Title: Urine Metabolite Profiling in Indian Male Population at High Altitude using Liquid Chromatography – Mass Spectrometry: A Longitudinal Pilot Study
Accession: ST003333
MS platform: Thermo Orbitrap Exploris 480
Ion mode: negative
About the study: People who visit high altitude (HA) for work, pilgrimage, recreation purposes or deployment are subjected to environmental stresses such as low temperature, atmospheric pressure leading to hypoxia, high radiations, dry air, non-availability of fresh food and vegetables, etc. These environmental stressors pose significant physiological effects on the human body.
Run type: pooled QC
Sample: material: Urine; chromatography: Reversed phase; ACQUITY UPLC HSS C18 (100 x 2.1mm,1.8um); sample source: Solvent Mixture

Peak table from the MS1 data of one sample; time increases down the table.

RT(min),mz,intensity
0.82,160.0609,2.2e6
0.82,293.0674,2.1e6
0.82,187.0186,2.0e6
0.82,336.8766,1.9e6
0.83,290.0870,1.0e7
0.83,258.0740,9.9e6
0.83,308.0975,9.1e6
0.83,439.0839,9.1e6
0.83,131.0346,9.0e6
0.83,176.9353,7.3e6
0.83,196.0719,6.9e6
0.83,269.0535,6.5e6
0.83,236.0225,5.9e6
0.83,209.0295,5.8e6
0.83,211.0273,5.6e6
0.83,185.0561,5.2e6
0.83,201.0528,4.9e6
0.83,404.1030,4.4e6
0.83,289.0684,4.4e6
0.83,259.0924,4.2e6
0.83,110.0357,3.7e6
0.83,203.0665,3.4e6
0.83,203.1029,3.3e6
0.83,267.0711,3.2e6
0.83,260.0710,3.0e6
0.83,233.0770,2.9e6
0.83,314.9040,2.8e6
0.83,188.1033,2.5e6
0.83,213.0163,2.4e6
0.83,222.0433,2.2e6
0.83,326.0636,2.2e6
0.83,396.1130,2.2e6
0.83,143.0457,2.0e6
0.83,233.0406,2.0e6
0.83,171.0404,1.9e6
0.83,409.0735,1.9e6
0.85,163.0241,1.4e7
0.85,178.0503,1.3e7
0.85,177.0398,1.3e7
0.85,173.0559,9.0e6
0.85,239.9996,7.5e6
0.85,293.0535,6.3e6
0.85,132.9459,3.4e6
0.85,201.0341,3.2e6
0.85,183.0059,3.0e6
0.85,287.0510,2.8e6
0.85,222.0974,2.4e6
0.85,154.0141,2.0e6
0.85,172.0245,2.0e6
0.85,203.0497,1.9e6
0.87,227.1028,9.0e6
0.87,133.0139,8.3e6
0.87,199.0371,8.3e6
0.87,439.0745,5.8e6
0.87,361.0892,4.4e6
0.87,226.9955,4.1e6
0.87,193.0709,3.5e6
0.87,174.0877,3.1e6
0.87,234.0068,2.7e6
0.87,355.0533,2.6e6
0.87,314.8947,2.5e6
0.87,112.0401,2.0e6
0.88,351.0554,1.6e7
0.88,310.9679,1.4e7
0.88,163.0605,9.3e6
0.88,117.0191,8.4e6
0.88,161.0449,7.3e6
0.88,115.0034,6.4e6
0.88,194.9362,6.3e6
0.88,146.0454,5.8e6
0.88,216.9180,5.0e6
0.88,355.0439,3.9e6
0.88,197.0214,3.7e6
0.88,539.1362,3.4e6
0.88,202.0348,2.4e6
0.88,343.0517,2.1e6
0.88,632.2019,2.0e6
0.90,300.0383,1.3e7
0.90,126.9047,1.0e7
0.90,101.0242,9.6e6
0.90,128.0350,6.3e6
0.90,232.8824,5.9e6
0.90,232.0930,5.3e6
0.90,243.0170,5.2e6
0.90,673.2285,5.0e6
0.90,138.9702,4.9e6
0.90,206.9596,4.6e6
0.90,168.9806,4.1e6
0.90,406.0644,3.6e6
0.90,336.8670,3.3e6
0.90,423.0797,3.2e6
0.90,218.9041,3.1e6
0.90,103.0035,3.0e6
0.90,449.0224,2.3e6
0.90,172.0722,2.3e6
0.90,339.0918,2.0e6
0.92,259.0561,1.7e7
0.92,601.1265,1.3e7
0.92,190.0173,1.2e7
0.92,151.0607,8.9e6
0.92,388.0539,7.5e6
0.92,252.0173,7.4e6
0.92,336.8575,6.3e6
0.92,110.9577,5.6e6
0.92,196.9225,5.4e6
0.92,111.0197,5.2e6
0.92,272.9911,4.8e6
0.92,139.0067,4.7e6
0.92,314.8758,4.1e6
0.92,155.0093,3.5e6
0.92,330.0601,3.1e6
0.92,700.1947,3.1e6
0.92,771.1948,2.9e6
0.92,270.9755,2.7e6
0.92,136.9910,2.7e6
0.92,352.8312,2.5e6
0.92,281.0260,2.3e6
0.92,167.0013,2.0e6
0.92,294.9730,1.9e6
0.92,213.0067,1.9e6
0.93,112.0514,1.3e7
0.93,127.0034,5.2e6
0.93,165.0762,4.2e6
0.93,238.9833,3.8e6
0.93,207.0502,2.5e6
0.93,285.9662,2.1e6
0.93,165.0220,2.1e6
0.93,292.9573,2.1e6
0.93,197.0661,2.1e6
0.95,188.0557,8.6e6
0.95,367.0259,8.0e6
0.95,365.0757,6.2e6
0.95,158.0453,4.9e6
0.95,155.0013,4.3e6
0.95,763.1787,4.1e6
0.95,187.1081,3.4e6
0.95,248.0224,2.7e6
0.95,217.0110,1.9e6
0.96,153.0300,1.6e7
0.96,101.0242,1.5e7
0.96,163.0606,9.7e6
0.96,267.1088,8.9e6
0.96,341.0375,8.2e6
0.96,363.0101,6.5e6
0.96,208.9753,2.8e6
0.96,261.0718,2.7e6
0.96,262.0380,2.7e6
0.96,215.1141,2.5e6
0.96,183.0403,2.5e6
0.96,313.0812,2.1e6
0.96,241.9755,2.0e6
0.98,281.0535,1.6e7
0.98,166.0139,1.5e7
0.98,245.0768,1.2e7
0.98,197.0673,1.1e7
0.98,151.0607,9.8e6
0.98,128.0349,9.4e6
0.98,122.0244,8.6e6
0.98,124.0071,6.9e6
0.98,175.0717,5.9e6
0.98,487.1298,5.2e6
0.98,130.0506,4.0e6
0.98,283.0505,4.0e6
0.98,411.0481,3.6e6
0.98,291.0822,3.5e6
0.98,132.0662,3.3e6
0.98,343.0438,3.2e6
0.98,340.0110,2.7e6
0.98,254.0330,2.3e6
1.00,152.9858,4.7e6
1.00,343.9712,2.7e6
1.00,139.0145,2.4e6
1.00,185.0560,2.1e6
1.00,118.0507,2.0e6
1.01,235.0384,9.2e6
1.01,453.0009,6.1e6
1.01,226.3885,4.1e6
1.01,424.0470,3.8e6
1.01,326.9416,3.0e6
1.01,201.1236,3.0e6
1.01,430.9166,2.4e6
1.01,321.9896,2.1e6
1.03,147.0294,1.6e7
1.03,288.9859,1.3e7
1.03,130.9982,8.9e6
1.03,421.0008,3.6e6
1.03,436.9981,2.7e6
1.04,220.9752,4.9e6
1.04,586.1600,2.1e6
1.06,112.0118,1.3e7
1.06,433.0149,9.4e6
1.06,124.9911,5.7e6
1.06,226.3904,4.0e6
1.06,236.9701,3.8e6
1.08,503.0755,8.0e6
1.08,381.0283,6.5e6
1.08,289.0665,4.7e6
1.08,336.0452,3.9e6
1.08,271.0561,3.6e6
1.08,120.9962,3.1e6
